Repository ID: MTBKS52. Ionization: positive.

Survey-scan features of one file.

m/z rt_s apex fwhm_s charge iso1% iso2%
616.580 945 3.4e1 5 - - -
610.626 945 3.3e1 5 - - -
581.580 945 3.1e1 7 - - -
534.497 945 3.0e1 4 - - -
565.555 945 2.9e1 6 - - -
635.642 945 2.7e1 4 - - -
551.533 945 2.5e1 5 - - -
142.994 945 2.4e1 3 - - -
700.684 945 2.3e1 4 - - -
533.495 945 1.5e1 5 - - -
682.638 945 1.5e1 4 - - -
117.964 945 1.2e1 8 - - -
564.557 946 5.8e1 6 1 51 -
620.612 946 5.2e1 15 - - -
927.250 946 2.3e1 4 - - -
525.530 946 2.3e1 10 - - -
475.252 946 1.2e1 4 - - -
497.503 946 1.0e1 4 - - -
398.225 946 5.3e1 4 - - -
146.985 946 3.0e1 18 - - -
572.523 946 2.0e1 6 - - -
621.623 946 2.0e1 9 - - -
407.337 946 1.9e1 5 - - -
244.888 946 1.9e1 8 - - -
625.662 946 1.5e1 5 - - -
493.274 946 1.4e1 3 - - -
492.445 946 1.4e1 7 - - -
716.709 946 1.3e1 5 - - -
636.645 947 4.8e1 3 - - -
582.601 947 4.5e1 10 - - -
596.611 947 4.1e1 7 - - -
617.577 947 2.9e1 4 - - -
510.505 947 2.9e1 5 - - -
138.982 947 2.1e1 6 - - -
654.611 947 2.0e1 3 - - -
400.213 947 1.7e1 4 - - -
337.273 947 1.5e1 12 - - -
114.018 947 1.1e1 18 - - -
588.553 947 3.8e1 9 - - -
495.156 947 2.5e1 3 - - -
569.584 947 2.4e1 6 - - -
663.670 947 2.3e1 6 - - -
763.439 947 1.6e1 4 - - -
487.371 947 1.4e1 5 - - -
217.110 947 1.0e1 6 - - -
606.602 948 5.8e1 8 - - -
638.667 948 3.8e1 6 - - -
529.256 948 3.7e1 6 - - -
660.654 948 3.2e1 4 - - -
676.676 948 3.2e1 3 - - -
644.622 948 2.9e1 7 - - -
715.205 948 2.5e1 8 - - -
449.275 948 1.9e1 6 - - -
157.088 948 1.3e1 6 - - -
648.648 948 4.4e1 14 - - -
646.638 948 3.2e1 4 - - -
593.593 948 3.1e1 5 - - -
560.520 948 2.9e1 4 - - -
528.540 948 1.9e1 5 - - -
509.497 948 1.9e1 6 - - -
550.544 949 5.2e1 10 - - -
636.656 949 4.8e1 3 - - -
652.665 949 3.2e1 2 - - -
690.691 949 2.9e1 7 - - -
553.563 949 2.9e1 6 - - -
675.677 949 1.8e1 7 - - -
668.591 949 9.9e0 6 - - -
522.502 949 4.3e1 15 - - -
662.659 949 3.8e1 6 - - -
624.636 949 3.8e1 6 - - -
664.676 949 3.0e1 3 - - -
591.565 949 2.9e1 11 - - -
603.582 949 1.9e1 7 - - -
715.692 949 1.4e1 5 - - -
705.705 949 1.2e1 6 - - -
568.588 950 5.2e1 11 - - -
618.605 950 5.0e1 6 - - -
512.516 950 3.1e1 4 - - -
537.514 950 2.4e1 3 - - -
142.990 950 2.2e1 5 - - -
523.512 950 2.1e1 8 - - -
406.337 950 3.6e1 4 - - -
186.982 950 3.1e1 8 - - -
101.511 950 1.7e1 8 - - -
110.019 950 1.1e1 4 - - -
590.562 951 5.8e1 5 - - -
634.626 951 4.3e1 4 - - -
577.566 951 3.1e1 4 - - -
609.606 951 2.6e1 9 - - -
559.503 951 1.2e1 3 - - -
606.606 951 5.3e1 4 - - -
510.507 951 3.8e1 10 - - -
630.602 951 3.8e1 10 - - -
593.582 951 3.6e1 12 - - -
579.570 951 3.1e1 8 - - -
621.620 951 2.8e1 3 - - -
628.587 951 2.3e1 5 - - -
511.501 951 1.7e1 10 - - -
100.961 951 1.3e1 6 - - -
517.453 951 1.0e1 5 - - -
686.665 952 2.8e1 6 - - -
633.622 952 2.7e1 4 - - -
589.553 952 2.5e1 3 - - -
555.570 952 2.2e1 5 - - -
137.971 952 1.1e1 5 - - -
550.536 952 5.8e1 6 - - -
608.612 952 5.7e1 12 - - -
540.558 952 5.3e1 5 - - -
536.528 952 3.7e1 5 - - -
644.620 952 3.3e1 7 - - -
508.275 952 3.1e1 4 - - -
223.992 952 3.0e1 3 - - -
496.487 952 2.5e1 9 - - -
471.260 952 2.4e1 9 - - -
273.179 952 1.3e1 4 - - -
562.547 953 4.0e1 8 - - -
642.601 953 3.1e1 6 - - -
506.470 953 2.1e1 7 - - -
927.261 953 1.6e1 6 - - -
391.294 953 1.4e1 7 - - -
576.557 953 6.0e1 17 - - -
622.623 953 5.4e1 3 - - -
382.210 953 4.5e1 5 - - -
649.645 953 2.9e1 3 - - -
607.591 953 2.7e1 4 - - -
678.684 953 2.7e1 4 - - -
617.587 953 2.7e1 5 - - -
103.960 953 2.3e1 15 - - -
711.685 953 1.4e1 5 - - -
338.349 954 5.5e1 8 - - -
565.552 954 3.2e1 4 - - -
136.023 954 3.1e1 9 - - -
554.573 954 5.4e1 17 - - -
596.611 954 4.3e1 10 - - -
551.534 954 3.5e1 6 - - -
520.484 954 2.7e1 5 - - -
525.530 954 2.3e1 6 - - -
663.667 954 2.0e1 4 - - -
702.705 954 2.0e1 3 - - -
101.014 954 1.6e1 3 - - -
636.654 955 4.3e1 3 - - -
650.648 955 3.6e1 3 - - -
656.637 955 3.2e1 4 - - -
605.586 955 3.1e1 6 - - -
512.522 955 3.0e1 4 - - -
661.651 955 2.3e1 5 - - -
675.658 955 1.7e1 6 - - -
643.610 955 1.7e1 5 - - -
453.793 955 1.6e1 4 - - -
562.530 955 4.7e1 5 - - -
574.543 955 3.7e1 7 - - -
688.675 955 2.5e1 3 - - -
715.202 955 2.1e1 10 - - -
529.264 955 1.8e1 7 - - -
559.494 955 1.8e1 3 - - -
165.993 955 1.6e1 5 - - -
718.727 955 1.4e1 5 - - -
726.681 955 1.2e1 4 - - -
672.651 956 2.9e1 6 - - -
102.129 956 2.2e1 7 - - -
704.714 956 2.0e1 5 - - -
286.921 956 1.5e1 5 - - -
604.583 956 5.7e1 28 - - -
676.667 956 3.8e1 8 - - -
464.419 956 1.2e1 6 - - -
650.659 957 4.5e1 5 - - -
638.663 957 3.8e1 5 - - -
506.478 957 2.1e1 6 - - -
528.547 957 1.6e1 4 - - -
685.643 957 1.4e1 4 - - -
716.204 957 1.2e1 9 - - -
140.996 957 4.2e1 11 - - -
593.589 957 3.8e1 8 - - -
674.661 957 3.0e1 5 - - -
520.499 957 2.6e1 8 - - -
633.610 957 2.4e1 4 - - -
631.613 957 1.9e1 8 - - -
598.519 957 1.9e1 5 - - -
597.619 957 1.8e1 3 - - -
558.489 957 1.6e1 6 - - -
609.618 958 3.6e1 4 - - -
146.981 958 3.5e1 4 - - -
652.666 958 3.4e1 4 - - -
186.986 958 2.7e1 7 - - -
406.333 958 2.4e1 4 - - -
284.912 958 2.2e1 5 - - -
413.274 958 2.0e1 10 - - -
115.966 958 1.4e1 9 - - -
495.465 958 1.1e1 4 - - -
538.536 958 5.4e1 12 - - -
550.533 958 4.8e1 17 - - -
618.608 958 4.8e1 7 - - -
141.987 958 3.8e1 3 - - -
595.600 958 3.6e1 9 - - -
113.014 958 2.7e1 5 - - -
567.568 959 3.5e1 9 - - -
617.432 959 3.1e1 4 - - -
517.449 959 1.5e1 4 - - -
600.431 959 4.9e1 4 - - -
576.551 959 4.1e1 5 - - -
616.583 959 3.9e1 6 - - -
251.197 959 1.4e1 4 - - -
662.666 960 4.4e1 5 - - -
284.189 960 1.9e1 4 - - -
103.961 960 1.7e1 3 - - -
597.502 960 1.2e1 4 - - -
332.296 960 4.2e1 5 - - -
512.523 960 3.3e1 6 - - -
676.679 960 2.9e1 8 - - -
647.633 960 2.6e1 7 - - -
666.715 960 2.0e1 6 - - -
494.465 960 1.8e1 5 - - -
554.566 961 5.9e1 6 - - -
311.068 961 3.6e1 4 - - -
570.592 961 2.2e1 5 - - -
675.653 961 1.6e1 5 - - -
632.613 961 5.3e1 19 - - -
630.596 961 3.8e1 5 - - -
579.567 961 3.0e1 6 - - -
471.256 961 2.8e1 4 - - -
312.186 961 2.8e1 4 - - -
549.521 961 2.8e1 3 - - -
694.719 961 2.2e1 4 - - -
637.641 961 2.1e1 7 - - -
492.275 961 2.0e1 4 - - -
670.627 961 2.0e1 4 - - -
538.542 962 4.7e1 13 - - -
567.574 962 3.8e1 4 - - -
548.516 962 3.7e1 8 - - -
200.167 962 3.3e1 4 - - -
496.497 962 2.2e1 6 - - -
728.696 962 1.4e1 5 - - -
101.013 962 1.1e1 6 - - -
630.609 962 3.2e1 4 - - -
633.628 962 2.3e1 6 - - -
612.525 962 2.0e1 5 - - -
622.632 963 5.4e1 20 - - -
568.578 963 4.8e1 8 - - -
690.693 963 2.5e1 7 - - -
521.489 963 2.2e1 5 - - -
513.534 963 1.3e1 7 - - -
618.598 964 5.1e1 15 - - -
648.648 964 4.9e1 7 - - -
652.665 964 3.2e1 6 - - -
626.653 964 1.9e1 5 - - -
103.956 964 1.6e1 8 - - -
623.635 964 3.8e1 5 - - -
678.686 964 3.2e1 6 - - -
669.617 964 1.1e1 3 - - -
624.643 965 4.1e1 9 - - -
182.968 965 3.3e1 8 - - -
482.468 965 2.6e1 4 - - -
563.537 965 2.4e1 9 - - -
640.566 965 1.9e1 4 - - -
171.151 965 1.5e1 5 - - -
576.542 965 4.8e1 4 - - -
522.507 965 3.7e1 23 - - -
692.721 965 2.0e1 5 - - -
542.554 965 1.7e1 7 - - -
533.485 965 1.4e1 7 - - -
395.245 965 1.1e1 5 - - -
105.954 965 1.1e1 13 - - -
602.573 966 3.8e1 5 1 55 -
702.689 966 2.7e1 8 - - -
186.988 966 2.3e1 6 - - -
506.471 966 2.2e1 5 - - -
532.475 966 1.7e1 5 - - -
143.962 966 5.0e1 15 - - -
551.540 966 3.3e1 4 - - -
686.652 966 2.5e1 4 - - -
508.495 966 2.0e1 6 - - -
518.463 966 1.6e1 5 - - -
625.647 966 1.4e1 7 - - -
170.107 966 1.3e1 4 - - -
142.099 966 1.0e1 4 - - -
136.022 967 3.0e1 6 - - -
584.623 967 2.2e1 10 - - -
615.544 967 2.0e1 7 - - -
112.087 967 1.7e1 10 - - -
185.116 967 1.0e1 3 - - -
562.540 967 4.7e1 10 - - -
576.559 967 4.4e1 7 - - -
676.672 967 3.4e1 14 - - -
588.560 967 3.2e1 5 - - -
579.566 967 3.0e1 4 - - -
565.547 967 2.6e1 3 - - -
701.679 967 1.3e1 4 - - -
679.700 967 1.3e1 6 - - -
184.990 968 5.6e1 14 - - -
631.596 968 2.4e1 5 - - -
471.251 968 2.3e1 7 - - -
101.510 968 1.4e1 7 - - -
314.286 968 1.1e1 4 - - -
650.656 968 3.5e1 11 - - -
649.632 968 3.1e1 4 - - -
589.562 968 2.0e1 5 - - -
617.590 968 1.8e1 6 - - -
482.481 968 1.7e1 5 - - -
646.628 969 4.3e1 16 - - -
664.672 969 3.7e1 7 - - -
672.646 969 3.3e1 12 - - -
583.601 969 2.9e1 13 - - -
553.564 969 2.6e1 7 - - -
520.488 969 2.5e1 7 - - -
145.959 969 2.1e1 7 - - -
632.613 969 5.1e1 12 - - -
715.215 969 2.2e1 4 - - -
273.168 969 2.0e1 5 - - -
541.554 969 1.6e1 6 - - -
554.568 970 4.4e1 4 - - -
660.636 970 3.6e1 5 - - -
136.026 970 3.5e1 4 - - -
591.565 970 3.0e1 7 - - -
644.620 970 2.8e1 4 - - -
674.652 970 2.5e1 5 - - -
545.484 970 2.2e1 7 - - -
251.195 970 2.2e1 5 - - -
468.446 970 1.2e1 4 - - -
613.628 970 1.1e1 3 - - -
550.543 970 4.5e1 6 - - -
549.511 970 1.8e1 5 - - -
140.998 971 3.7e1 9 - - -
551.536 971 3.3e1 5 - - -
565.559 971 3.2e1 3 - - -
563.554 971 2.8e1 4 - - -
629.573 971 2.4e1 5 - - -
103.962 971 2.2e1 5 - - -
714.681 971 1.7e1 10 - - -
518.480 971 1.2e1 3 - - -
568.585 971 5.2e1 30 - - -
268.236 971 4.9e1 5 - - -
250.180 971 3.7e1 5 - - -
602.566 971 3.3e1 7 - - -
223.991 971 2.3e1 4 - - -
671.635 971 2.1e1 7 - - -
413.270 971 1.9e1 4 - - -
684.653 971 1.8e1 4 - - -
105.960 971 1.2e1 6 - - -
728.706 971 1.0e1 4 - - -
524.516 972 4.7e1 10 - - -
534.512 972 3.4e1 3 - - -
621.629 972 2.4e1 5 - - -
663.664 972 2.3e1 11 - - -
675.671 972 1.7e1 5 - - -
608.614 972 5.7e1 5 - - -
111.523 972 3.0e1 11 - - -
700.669 972 2.5e1 4 - - -
600.545 972 2.5e1 3 - - -
688.677 972 2.4e1 5 - - -
495.460 972 1.5e1 7 - - -
525.524 973 3.0e1 2 - - -
623.633 973 2.7e1 3 - - -
101.013 973 1.5e1 3 - - -
528.560 973 1.5e1 6 - - -
186.987 973 1.5e1 4 - - -
716.184 973 1.2e1 4 2 142 -
683.656 973 1.2e1 6 - - -
139.990 973 6.1e1 11 - - -
604.588 973 5.3e1 12 - - -
553.550 973 3.5e1 17 - - -
659.630 973 2.2e1 6 - - -
138.978 973 1.0e1 5 - - -
578.571 974 6.1e1 26 - - -
582.593 974 5.5e1 17 - - -
636.638 974 5.1e1 15 - - -
536.517 974 4.0e1 9 - - -
651.650 974 2.4e1 4 - - -
601.560 974 1.7e1 4 - - -
100.014 974 1.6e1 8 - - -
507.460 974 1.2e1 6 - - -
538.535 974 4.1e1 23 - - -
658.628 974 2.6e1 6 - - -
113.020 974 2.1e1 3 - - -
629.606 974 1.6e1 4 - - -
611.636 974 1.4e1 7 - - -
566.574 975 5.8e1 10 - - -
652.664 975 3.2e1 9 - - -
567.568 975 3.1e1 6 - - -
512.528 975 2.5e1 4 - - -
686.658 975 2.2e1 4 - - -
506.473 975 1.7e1 9 - - -
284.920 975 1.6e1 9 - - -
519.464 975 1.2e1 4 - - -
552.555 975 5.7e1 15 - - -
546.504 975 2.6e1 6 - - -
569.583 975 2.3e1 4 - - -
586.524 975 2.3e1 6 - - -
555.572 975 2.0e1 4 - - -
449.362 975 1.3e1 5 - - -
703.710 975 1.1e1 5 - - -
548.520 976 3.9e1 6 1 52 -
136.024 976 3.8e1 16 - - -
551.544 976 3.1e1 6 - - -
532.495 976 2.5e1 13 - - -
112.089 976 1.9e1 7 - - -
517.446 976 1.1e1 7 - - -
576.551 976 4.8e1 11 - - -
171.148 976 1.2e1 5 - - -
710.703 976 1.1e1 5 - - -
146.985 977 4.2e1 12 - - -
